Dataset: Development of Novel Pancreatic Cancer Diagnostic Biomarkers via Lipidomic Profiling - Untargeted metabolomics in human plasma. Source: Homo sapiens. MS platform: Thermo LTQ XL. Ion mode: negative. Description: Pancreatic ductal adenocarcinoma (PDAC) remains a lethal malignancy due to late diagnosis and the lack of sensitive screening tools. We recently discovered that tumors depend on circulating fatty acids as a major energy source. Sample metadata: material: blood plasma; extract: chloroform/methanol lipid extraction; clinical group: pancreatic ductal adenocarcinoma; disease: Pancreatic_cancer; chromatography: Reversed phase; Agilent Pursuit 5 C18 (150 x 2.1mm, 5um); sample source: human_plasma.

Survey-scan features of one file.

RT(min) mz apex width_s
5.19 818.550 4.0e4 6
5.20 154.974 2.4e4 7
5.23 866.551 2.2e4 5
5.23 218.971 1.5e4 6
5.24 491.338 1.0e5 4
5.28 367.239 2.1e5 4
5.28 393.238 1.2e5 4
5.28 293.174 5.6e4 4
5.29 283.263 1.6e5 4
5.32 370.276 1.5e5 5
5.32 353.304 1.0e5 8
5.32 835.529 8.1e4 7
5.33 909.544 5.5e4 5
5.33 885.544 9.6e5 6
5.33 465.302 1.1e5 5
5.33 372.302 8.0e4 4
5.34 291.082 8.8e4 7
5.35 343.993 2.3e5 13
5.35 115.151 1.1e5 4
5.35 77.084 6.3e4 7
5.36 139.006 7.7e4 13
5.37 77.095 5.5e4 6
5.38 861.545 2.9e5 8
5.38 145.735 9.0e4 6
5.40 115.175 5.1e4 4
5.41 293.174 6.5e4 8
5.41 321.278 3.5e4 3
5.43 129.055 3.4e4 6
5.47 145.733 3.1e4 2
5.48 157.011 3.6e4 40
5.51 327.263 9.1e4 4
5.55 888.563 2.5e4 10
5.65 145.731 1.3e4 6
5.67 145.018 6.6e4 6
5.74 293.174 1.8e4 15
5.74 291.082 1.0e4 3
5.75 863.560 1.6e4 9
5.81 381.335 1.5e4 4
5.84 446.374 1.7e4 8
5.87 112.985 7.0e5 36
